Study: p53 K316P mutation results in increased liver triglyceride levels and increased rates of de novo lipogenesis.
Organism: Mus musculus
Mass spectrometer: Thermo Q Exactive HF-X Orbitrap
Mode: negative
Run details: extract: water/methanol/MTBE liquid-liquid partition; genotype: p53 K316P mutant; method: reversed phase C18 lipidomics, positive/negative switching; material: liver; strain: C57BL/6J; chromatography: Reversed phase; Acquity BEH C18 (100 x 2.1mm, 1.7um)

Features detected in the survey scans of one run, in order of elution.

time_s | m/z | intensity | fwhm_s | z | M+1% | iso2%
357 | 485.2792 | 1.5e5 | 21 | - | - | -
357 | 587.0140 | 1.3e5 | 13 | - | - | -
357 | 451.0012 | 1.2e5 | 12 | - | - | -
357 | 354.2042 | 9.4e4 | 19 | - | - | -
359 | 397.2269 | 3.8e5 | 13 | - | - | -
359 | 866.4748 | 2.4e5 | 8 | 1 | 70 | 75
359 | 877.5001 | 2.2e5 | 6 | - | - | -
359 | 300.9913 | 1.2e5 | 40 | - | - | -
359 | 368.9975 | 1.0e5 | 11 | - | - | -
360 | 473.2834 | 1.8e5 | 10 | - | - | -
360 | 284.0200 | 1.3e5 | 13 | - | - | -
360 | 322.9937 | 1.2e5 | 85 | - | - | -
360 | 580.3399 | 1.1e5 | 10 | - | - | -
360 | 305.0030 | 9.8e4 | 22 | - | - | -
360 | 436.9852 | 9.0e4 | 7 | - | - | -
360 | 406.9952 | 8.5e4 | 12 | - | - | -
362 | 298.9936 | 1.3e5 | 45 | - | - | -
362 | 386.9888 | 1.1e5 | 14 | - | - | -
363 | 331.0217 | 1.4e5 | 106 | - | - | -
363 | 281.0028 | 1.2e5 | 25 | - | - | -
363 | 338.9886 | 1.0e5 | 10 | - | - | -
364 | 355.0199 | 1.4e5 | 19 | - | - | -
364 | 473.0041 | 1.2e5 | 48 | - | - | -
364 | 405.0165 | 1.0e5 | 27 | - | - | -
364 | 457.0103 | 1.0e5 | 19 | - | - | -
364 | 374.9887 | 9.4e4 | 15 | - | - | -
365 | 281.2488 | 2.3e5 | 11 | - | - | -
365 | 1228.8295 | 1.2e5 | 12 | - | - | -
365 | 356.9980 | 1.2e5 | 20 | - | - | -
365 | 382.9951 | 1.1e5 | 32 | - | - | -
367 | 536.3730 | 9.2e5 | 11 | 1 | 29 | -
367 | 415.0001 | 1.4e5 | 11 | - | - | -
367 | 314.9876 | 1.2e5 | 20 | - | - | -
367 | 435.0068 | 1.2e5 | 10 | - | - | -
367 | 437.0236 | 9.2e4 | 13 | - | - | -
367 | 248.9960 | 9.2e4 | 17 | - | - | -
367 | 428.9971 | 8.3e4 | 15 | - | - | -
367 | 344.9976 | 8.1e4 | 15 | - | - | -
368 | 218.7467 | 2.0e5 | 7 | - | - | -
368 | 537.0177 | 1.2e5 | 29 | - | - | -
368 | 216.9890 | 1.1e5 | 24 | - | - | -
368 | 499.0203 | 1.0e5 | 16 | - | - | -
368 | 385.0104 | 8.7e4 | 10 | - | - | -
368 | 278.9869 | 8.4e4 | 26 | - | - | -
370 | 260.0207 | 9.9e4 | 12 | - | - | -
371 | 862.5871 | 3.1e5 | 17 | - | - | -
371 | 669.4596 | 3.0e5 | 19 | 1 | 43 | -
371 | 909.0373 | 1.7e5 | 56 | - | - | -
371 | 523.2638 | 1.4e5 | 12 | - | - | -
371 | 430.9953 | 1.2e5 | 39 | - | - | -
371 | 384.9919 | 8.7e4 | 14 | - | - | -
373 | 302.2194 | 2.2e5 | 12 | - | - | -
373 | 318.9818 | 1.2e5 | 34 | - | - | -
373 | 601.2802 | 1.1e5 | 5 | - | - | -
373 | 531.0268 | 8.8e4 | 15 | - | - | -
373 | 447.0072 | 8.5e4 | 16 | - | - | -
373 | 497.0045 | 8.0e4 | 16 | - | - | -
374 | 533.2924 | 5.2e5 | 15 | 1 | 28 | -
374 | 550.2831 | 5.1e5 | 14 | 1 | 30 | -
374 | 863.5241 | 3.9e5 | 14 | - | - | -
374 | 218.7492 | 3.4e5 | 34 | - | - | -
374 | 454.0366 | 1.7e5 | 53 | - | - | -
374 | 1198.8190 | 1.6e5 | 38 | - | - | -
374 | 469.0289 | 1.4e5 | 14 | - | - | -
374 | 302.0307 | 1.1e5 | 65 | - | - | -
374 | 334.9939 | 9.9e4 | 10 | - | - | -
374 | 360.9909 | 8.6e4 | 10 | - | - | -
374 | 244.9844 | 7.9e4 | 7 | - | - | -
375 | 396.9906 | 7.8e4 | 7 | - | - | -
376 | 498.0424 | 1.2e5 | 19 | - | - | -
376 | 433.0107 | 1.1e5 | 24 | - | - | -
376 | 336.9906 | 9.8e4 | 12 | - | - | -
376 | 347.0125 | 8.9e4 | 15 | - | - | -
378 | 394.9950 | 1.0e5 | 28 | - | - | -
378 | 555.0084 | 8.6e4 | 11 | - | - | -
378 | 327.0058 | 8.3e4 | 8 | - | - | -
379 | 320.9971 | 9.7e4 | 24 | - | - | -
379 | 459.0262 | 8.2e4 | 9 | - | - | -
380 | 248.9958 | 1.0e5 | 13 | - | - | -
380 | 350.9884 | 8.7e4 | 10 | - | - | -
380 | 431.0125 | 8.7e4 | 13 | - | - | -
382 | 314.9876 | 1.2e5 | 27 | - | - | -
382 | 332.9978 | 1.0e5 | 35 | - | - | -
382 | 340.9841 | 9.1e4 | 17 | - | - | -
383 | 508.3413 | 2.3e5 | 9 | - | - | -
383 | 1075.0702 | 1.7e5 | 12 | - | - | -
383 | 1765.9462 | 1.5e5 | 28 | - | - | -
383 | 204.9890 | 1.3e5 | 32 | - | - | -
383 | 403.0014 | 1.1e5 | 23 | - | - | -
383 | 257.0046 | 9.4e4 | 6 | - | - | -
383 | 235.9261 | 9.3e4 | 9 | - | - | -
384 | 346.9941 | 1.2e5 | 10 | - | - | -
384 | 308.9977 | 1.1e5 | 9 | - | - | -
384 | 452.9973 | 1.0e5 | 9 | - | - | -
385 | 490.9951 | 9.8e4 | 16 | - | - | -
385 | 298.9933 | 9.7e4 | 16 | - | - | -
385 | 669.0528 | 9.0e4 | 8 | - | - | -
387 | 319.0002 | 1.0e5 | 23 | - | - | -
387 | 268.9851 | 9.8e4 | 10 | - | - | -
387 | 435.0066 | 7.8e4 | 16 | - | - | -
388 | 863.5031 | 2.3e5 | 11 | - | - | -
388 | 382.9955 | 8.2e4 | 9 | - | - | -
389 | 1216.8292 | 1.6e5 | 26 | - | - | -
389 | 432.9916 | 1.2e5 | 33 | - | - | -
389 | 449.0047 | 1.1e5 | 10 | - | - | -
389 | 379.0006 | 1.1e5 | 11 | - | - | -
389 | 376.9852 | 9.5e4 | 19 | - | - | -
389 | 350.1255 | 9.5e4 | 12 | - | - | -
389 | 292.9836 | 9.3e4 | 21 | - | - | -
389 | 282.9817 | 8.6e4 | 8 | - | - | -
391 | 862.6085 | 3.9e5 | 40 | - | - | -
391 | 316.9839 | 1.2e5 | 42 | - | - | -
391 | 451.0007 | 1.1e5 | 19 | - | - | -
392 | 305.0026 | 1.1e5 | 15 | - | - | -
392 | 347.0127 | 1.0e5 | 10 | - | - | -
392 | 485.2795 | 8.2e4 | 10 | - | - | -
393 | 467.3206 | 2.1e5 | 10 | - | - | -
393 | 267.1439 | 1.2e5 | 18 | - | - | -
393 | 310.9937 | 7.8e4 | 14 | - | - | -
394 | 218.7421 | 1.3e5 | 19 | - | - | -
394 | 339.0069 | 8.1e4 | 15 | - | - | -
395 | 804.5069 | 2.9e5 | 6 | - | - | -
395 | 821.4978 | 1.6e5 | 11 | - | - | -
395 | 653.4647 | 1.5e5 | 18 | - | - | -
395 | 396.9908 | 1.3e5 | 11 | - | - | -
395 | 475.0003 | 1.2e5 | 18 | - | - | -
395 | 283.0006 | 8.4e4 | 11 | - | - | -
397 | 762.5361 | 8.6e5 | 17 | 1 | 46 | -
397 | 479.3203 | 7.5e5 | 12 | 1 | 30 | -
397 | 492.9913 | 1.3e5 | 92 | - | - | -
397 | 843.0657 | 1.2e5 | 43 | - | - | -
397 | 300.9916 | 1.2e5 | 34 | - | - | -
397 | 864.5152 | 1.0e5 | 20 | - | - | -
397 | 505.0113 | 9.1e4 | 19 | - | - | -
398 | 862.6054 | 3.8e5 | 7 | 1 | 45 | -
398 | 1075.0715 | 1.3e5 | 13 | - | - | -
398 | 1199.8232 | 1.1e5 | 12 | - | - | -
398 | 1185.8339 | 1.1e5 | 15 | - | - | -
398 | 248.9956 | 9.9e4 | 14 | - | - | -
399 | 296.9971 | 1.0e5 | 19 | - | - | -
399 | 425.2581 | 9.3e4 | 17 | - | - | -
399 | 368.9976 | 7.9e4 | 23 | - | - | -
401 | 915.5996 | 1.9e5 | 13 | 1 | 48 | -
401 | 216.9890 | 1.2e5 | 12 | - | - | -
401 | 306.9997 | 1.2e5 | 23 | - | - | -
401 | 439.0192 | 7.6e4 | 14 | - | - | -
402 | 236.9956 | 1.4e5 | 24 | - | - | -
402 | 464.9982 | 9.1e4 | 13 | - | - | -
402 | 375.0064 | 8.7e4 | 13 | - | - | -
402 | 310.1777 | 8.4e4 | 12 | - | - | -
403 | 380.9974 | 1.1e5 | 19 | - | - | -
403 | 232.9841 | 7.5e4 | 10 | - | - | -
406 | 863.5116 | 3.0e5 | 14 | - | - | -
406 | 455.0138 | 1.2e5 | 94 | - | - | -
406 | 451.0005 | 1.1e5 | 9 | - | - | -
406 | 338.9878 | 8.6e4 | 9 | - | - | -
406 | 442.9949 | 8.4e4 | 15 | - | - | -
407 | 580.3399 | 9.9e5 | 12 | 1 | 33 | -
407 | 365.0042 | 1.1e5 | 16 | - | - | -
408 | 298.9934 | 1.3e5 | 15 | - | - | -
408 | 408.9917 | 1.1e5 | 30 | - | - | -
408 | 473.0043 | 1.0e5 | 7 | - | - | -
408 | 370.9946 | 8.0e4 | 9 | - | - | -
409 | 803.5326 | 2.1e5 | 7 | - | - | -
409 | 327.0060 | 1.0e5 | 16 | - | - | -
409 | 389.0045 | 8.9e4 | 14 | - | - | -
411 | 839.4886 | 7.3e5 | 13 | 1 | 61 | 19
411 | 461.0042 | 8.8e4 | 21 | - | - | -
411 | 416.9974 | 8.7e4 | 9 | - | - | -
412 | 862.5881 | 3.1e5 | 13 | - | - | -
412 | 845.0734 | 1.5e5 | 40 | - | - | -
412 | 458.9886 | 1.2e5 | 18 | - | - | -
412 | 340.2035 | 1.1e5 | 27 | - | - | -
412 | 376.9856 | 9.4e4 | 7 | - | - | -
412 | 423.0078 | 8.9e4 | 14 | - | - | -
412 | 451.0200 | 8.4e4 | 9 | - | - | -
413 | 356.9976 | 1.4e5 | 26 | - | - | -
413 | 374.9887 | 1.1e5 | 31 | - | - | -
413 | 500.0420 | 9.9e4 | 8 | - | - | -
413 | 490.9953 | 7.2e4 | 5 | - | - | -
415 | 866.5571 | 1.3e5 | 9 | - | - | -
415 | 351.0074 | 7.5e4 | 7 | - | - | -
416 | 401.0039 | 1.3e5 | 45 | - | - | -
416 | 382.9953 | 1.3e5 | 25 | - | - | -
416 | 428.9978 | 1.2e5 | 19 | - | - | -
416 | 411.0066 | 1.0e5 | 33 | - | - | -
417 | 862.6307 | 2.4e5 | 17 | - | - | -
417 | 204.9891 | 1.1e5 | 15 | - | - | -
417 | 279.0063 | 1.1e5 | 5 | - | - | -
417 | 431.0131 | 1.0e5 | 20 | - | - | -
417 | 519.0267 | 1.0e5 | 22 | - | - | -
419 | 218.7456 | 3.0e5 | 16 | - | - | -
419 | 1800.1193 | 2.5e5 | 10 | - | - | -
419 | 493.3359 | 2.4e5 | 13 | - | - | -
419 | 494.3399 | 1.6e5 | 8 | - | - | -
419 | 842.5555 | 1.1e5 | 12 | 2 | 112 | -
419 | 451.0013 | 1.1e5 | 16 | - | - | -
419 | 297.2437 | 1.1e5 | 42 | - | - | -
419 | 268.9853 | 9.7e4 | 13 | - | - | -
419 | 415.0015 | 8.9e4 | 13 | - | - | -
419 | 1228.8315 | 8.6e4 | 10 | - | - | -
420 | 267.1440 | 1.1e5 | 9 | - | - | -
420 | 324.9909 | 1.0e5 | 6 | - | - | -
420 | 236.9956 | 9.4e4 | 10 | - | - | -
420 | 412.9862 | 8.6e4 | 8 | - | - | -
420 | 314.9877 | 8.3e4 | 6 | - | - | -
421 | 710.4271 | 1.4e5 | 19 | - | - | -
421 | 367.0193 | 7.6e4 | 13 | - | - | -
422 | 494.3623 | 2.2e5 | 10 | - | - | -
422 | 1185.8354 | 1.2e5 | 21 | - | - | -
422 | 893.0425 | 1.2e5 | 21 | - | - | -
422 | 248.9957 | 8.3e4 | 12 | - | - | -
424 | 863.6181 | 1.4e5 | 24 | - | - | -
424 | 218.7387 | 1.3e5 | 5 | - | - | -
424 | 257.0045 | 9.6e4 | 15 | - | - | -
424 | 1466.9669 | 9.0e4 | 9 | - | - | -
425 | 1075.0754 | 1.1e5 | 14 | - | - | -
425 | 500.9983 | 8.6e4 | 17 | - | - | -
425 | 397.0102 | 7.7e4 | 16 | - | - | -
425 | 384.9915 | 7.6e4 | 18 | - | - | -
426 | 498.0427 | 1.4e5 | 51 | - | - | -
426 | 395.0137 | 1.0e5 | 16 | - | - | -
426 | 464.9986 | 9.6e4 | 8 | - | - | -
428 | 750.5378 | 2.3e5 | 7 | - | - | -
428 | 778.5044 | 1.6e5 | 8 | - | - | -
428 | 343.0001 | 1.0e5 | 22 | - | - | -
428 | 331.0222 | 9.9e4 | 12 | - | - | -
428 | 260.9962 | 9.1e4 | 12 | - | - | -
428 | 347.0128 | 8.3e4 | 18 | - | - | -
429 | 308.9980 | 1.2e5 | 20 | - | - | -
430 | 1265.9817 | 1.9e5 | 68 | - | - | -
430 | 1216.8298 | 1.9e5 | 53 | - | - | -
430 | 435.0076 | 1.0e5 | 8 | - | - | -
432 | 300.9914 | 1.3e5 | 26 | - | - | -
433 | 909.0382 | 1.9e5 | 32 | - | - | -
434 | 1001.4799 | 4.3e5 | 12 | 1 | 67 | -
434 | 964.4216 | 3.7e5 | 13 | - | - | -
434 | 218.7426 | 3.1e5 | 16 | - | - | -
434 | 955.3995 | 2.5e5 | 10 | - | - | -
434 | 950.4799 | 2.4e5 | 10 | 1 | 68 | -
434 | 442.9948 | 1.7e5 | 13 | - | - | -
434 | 481.0111 | 1.0e5 | 11 | - | - | -
434 | 669.4606 | 9.4e4 | 13 | - | - | -
435 | 965.4264 | 4.4e5 | 9 | 1 | 42 | -
435 | 923.4629 | 4.0e5 | 10 | 1 | 43 | 43
435 | 284.0204 | 1.4e5 | 19 | - | - | -
435 | 469.0108 | 1.2e5 | 6 | - | - | -
435 | 332.9978 | 1.2e5 | 39 | - | - | -
435 | 467.0140 | 1.2e5 | 12 | - | - | -
435 | 416.9980 | 1.1e5 | 18 | - | - | -
435 | 280.9845 | 1.0e5 | 17 | - | - | -
435 | 320.9974 | 1.0e5 | 10 | - | - | -
435 | 236.9958 | 9.9e4 | 20 | - | - | -
435 | 469.0294 | 9.2e4 | 8 | - | - | -
437 | 1069.4670 | 3.3e5 | 12 | - | - | -
437 | 485.2798 | 1.6e5 | 20 | - | - | -
437 | 505.0112 | 1.5e5 | 27 | - | - | -
437 | 296.9970 | 1.4e5 | 49 | - | - | -
437 | 954.3927 | 1.4e5 | 8 | - | - | -
437 | 457.0105 | 1.3e5 | 27 | - | - | -
437 | 458.9888 | 1.2e5 | 15 | - | - | -
437 | 314.9877 | 1.1e5 | 11 | - | - | -
437 | 405.0171 | 1.1e5 | 9 | - | - | -
437 | 319.0001 | 8.8e4 | 14 | - | - | -
438 | 218.7475 | 2.7e5 | 5 | - | - | -
438 | 473.2831 | 1.6e5 | 13 | - | - | -
438 | 373.0105 | 1.4e5 | 86 | - | - | -
439 | 409.1373 | 2.6e5 | 8 | - | - | -
439 | 358.9946 | 1.4e5 | 149 | - | - | -
439 | 312.1724 | 1.4e5 | 57 | - | - | -
439 | 425.2585 | 1.3e5 | 7 | - | - | -
439 | 375.0068 | 1.2e5 | 17 | - | - | -
439 | 318.9822 | 1.1e5 | 20 | - | - | -
439 | 451.0393 | 1.1e5 | 10 | - | - | -
439 | 453.0173 | 1.1e5 | 8 | - | - | -
439 | 281.0024 | 1.0e5 | 18 | - | - | -
441 | 605.4070 | 8.6e5 | 10 | 1 | 44 | -
441 | 590.4470 | 2.8e5 | 17 | - | - | -
441 | 264.9908 | 1.6e5 | 39 | - | - | -
441 | 322.9935 | 1.4e5 | 32 | - | - | -
441 | 257.0043 | 1.3e5 | 18 | - | - | -
441 | 463.0015 | 1.2e5 | 23 | - | - | -
441 | 444.1061 | 1.2e5 | 8 | - | - | -
441 | 415.0013 | 1.0e5 | 14 | - | - | -
442 | 283.2645 | 3.1e5 | 7 | - | - | -
442 | 441.2533 | 1.8e5 | 59 | - | - | -
442 | 411.1344 | 1.5e5 | 9 | - | - | -
442 | 461.0048 | 1.1e5 | 21 | - | - | -
442 | 323.0138 | 1.1e5 | 12 | - | - | -
443 | 766.6234 | 2.0e5 | 14 | - | - | -
443 | 629.0391 | 1.9e5 | 8 | - | - | -
443 | 391.0010 | 1.7e5 | 66 | - | - | -
443 | 793.6442 | 1.4e5 | 9 | - | - | -
443 | 204.9890 | 1.3e5 | 32 | - | - | -
443 | 343.0000 | 1.2e5 | 17 | - | - | -
443 | 374.9884 | 1.2e5 | 10 | - | - | -
445 | 767.4880 | 7.1e5 | 11 | 1 | 45 | -
445 | 624.4255 | 3.2e5 | 8 | - | - | -
445 | 564.4041 | 2.3e5 | 8 | - | - | -
445 | 537.0176 | 1.3e5 | 11 | - | - | -
446 | 446.9892 | 1.4e5 | 12 | - | - | -
446 | 451.0011 | 1.4e5 | 13 | - | - | -
446 | 316.9837 | 1.4e5 | 21 | - | - | -
446 | 379.0009 | 1.2e5 | 7 | - | - | -
446 | 588.4309 | 1.1e5 | 11 | - | - | -
448 | 863.5043 | 2.2e5 | 12 | - | - | -
448 | 454.0363 | 1.2e5 | 36 | - | - | -
448 | 396.9909 | 1.1e5 | 25 | - | - | -
448 | 336.9909 | 1.1e5 | 48 | - | - | -
449 | 909.4916 | 3.4e5 | 11 | - | - | -
449 | 710.4267 | 1.1e5 | 8 | - | - | -
450 | 863.5532 | 2.2e5 | 12 | - | - | -
450 | 863.6099 | 1.6e5 | 12 | - | - | -
452 | 473.0044 | 1.6e5 | 53 | - | - | -
452 | 348.9908 | 9.7e4 | 11 | - | - | -
452 | 306.9994 | 8.9e4 | 11 | - | - | -
452 | 218.7370 | 8.0e4 | 10 | - | - | -
453 | 304.9835 | 1.8e5 | 21 | - | - | -
453 | 505.0114 | 1.2e5 | 7 | - | - | -
454 | 447.0076 | 1.4e5 | 19 | - | - | -
454 | 425.0039 | 9.7e4 | 18 | - | - | -
454 | 320.9970 | 9.2e4 | 14 | - | - | -
456 | 790.5685 | 6.9e5 | 10 | 1 | 66 | -
456 | 298.9935 | 8.7e4 | 7 | - | - | -
457 | 832.5405 | 2.4e5 | 10 | - | - | -
457 | 331.0218 | 1.3e5 | 33 | - | - | -
457 | 413.0040 | 1.1e5 | 68 | - | - | -
459 | 916.4223 | 5.0e5 | 9 | 1 | 89 | -
459 | 302.2059 | 2.5e5 | 16 | - | - | -
459 | 536.3884 | 2.1e5 | 10 | - | - | -
460 | 953.4799 | 4.8e5 | 9 | 1 | 38 | -
460 | 875.4620 | 3.8e5 | 10 | 1 | 40 | -
460 | 902.4811 | 3.4e5 | 12 | - | - | -
460 | 1021.4661 | 2.6e5 | 10 | - | - | -
460 | 907.3983 | 2.5e5 | 6 | - | - | -
460 | 906.3930 | 2.3e5 | 9 | - | - | -
460 | 258.0207 | 2.1e5 | 43 | - | - | -
460 | 439.0014 | 1.5e5 | 15 | - | - | -
460 | 1053.4052 | 1.1e5 | 6 | - | - | -
460 | 284.9969 | 1.0e5 | 27 | - | - | -
462 | 579.3914 | 2.4e5 | 9 | - | - | -
462 | 809.6395 | 2.4e5 | 22 | - | - | -
462 | 435.0236 | 2.0e5 | 89 | - | - | -
462 | 440.9994 | 1.5e5 | 146 | - | - | -
462 | 373.0107 | 1.4e5 | 15 | - | - | -
462 | 398.9882 | 1.3e5 | 13 | - | - | -
462 | 464.9981 | 1.1e5 | 9 | - | - | -
463 | 766.6237 | 3.1e5 | 12 | - | - | -
463 | 879.5040 | 2.9e5 | 10 | - | - | -
463 | 1765.9454 | 2.0e5 | 9 | - | - | -
463 | 396.9917 | 1.1e5 | 15 | - | - | -
465 | 793.6444 | 2.9e5 | 13 | 1 | 48 | -
465 | 776.6530 | 2.5e5 | 9 | - | - | -
465 | 322.9937 | 1.4e5 | 17 | - | - | -
465 | 248.9959 | 1.4e5 | 54 | - | - | -
465 | 764.6101 | 1.3e5 | 12 | - | - | -
465 | 330.9999 | 1.3e5 | 13 | - | - | -
468 | 542.2924 | 6.4e5 | 9 | 1 | 37 | -
468 | 218.7430 | 2.7e5 | 19 | - | - | -
468 | 767.6285 | 1.2e5 | 12 | - | - | -
468 | 451.0011 | 1.2e5 | 17 | - | - | -
468 | 281.0028 | 9.9e4 | 16 | - | - | -
469 | 866.5575 | 1.7e5 | 9 | 1 | 86 | -
469 | 389.0047 | 9.5e4 | 21 | - | - | -
469 | 487.0019 | 9.4e4 | 11 | - | - | -
469 | 399.0073 | 9.2e4 | 7 | - | - | -
470 | 602.4475 | 9.8e5 | 10 | 1 | 35 | -
470 | 782.4787 | 2.3e5 | 7 | - | - | -
470 | 391.0016 | 1.1e5 | 7 | - | - | -
470 | 780.5187 | 1.1e5 | 13 | - | - | -
470 | 336.9902 | 9.3e4 | 10 | - | - | -
472 | 743.4889 | 6.5e5 | 10 | 1 | 61 | -
472 | 560.4366 | 3.8e5 | 10 | - | - | -
472 | 842.5577 | 2.2e5 | 10 | - | - | -
472 | 525.0178 | 1.7e5 | 107 | - | - | -
472 | 216.9892 | 1.4e5 | 67 | - | - | -
472 | 454.0372 | 1.3e5 | 20 | - | - | -
472 | 282.9815 | 8.7e4 | 11 | - | - | -
473 | 935.5081 | 2.9e5 | 7 | - | - | -
473 | 1265.9810 | 1.8e5 | 23 | - | - | -
473 | 911.5069 | 1.7e5 | 10 | - | - | -
473 | 382.9950 | 1.4e5 | 16 | - | - | -
473 | 308.9980 | 1.4e5 | 30 | - | - | -
473 | 452.9983 | 1.2e5 | 7 | - | - | -
473 | 511.0015 | 1.2e5 | 11 | - | - | -
473 | 339.0072 | 1.1e5 | 14 | - | - | -
473 | 447.0075 | 1.0e5 | 13 | - | - | -
473 | 327.0066 | 8.7e4 | 16 | - | - | -
475 | 861.4908 | 3.2e5 | 10 | - | - | -
475 | 856.5088 | 2.0e5 | 7 | - | - | -
475 | 292.9839 | 1.3e5 | 18 | - | - | -
475 | 347.0122 | 1.0e5 | 10 | - | - | -
475 | 338.9876 | 1.0e5 | 13 | - | - | -
476 | 896.5468 | 5.3e5 | 9 | 1 | 68 | -
476 | 442.0192 | 1.0e5 | 7 | - | - | -
476 | 297.2437 | 9.8e4 | 16 | - | - | -
478 | 312.1724 | 1.8e5 | 19 | - | - | -
478 | 492.9914 | 1.5e5 | 23 | - | - | -
478 | 415.0014 | 1.5e5 | 11 | - | - | -
478 | 453.0178 | 1.1e5 | 8 | - | - | -
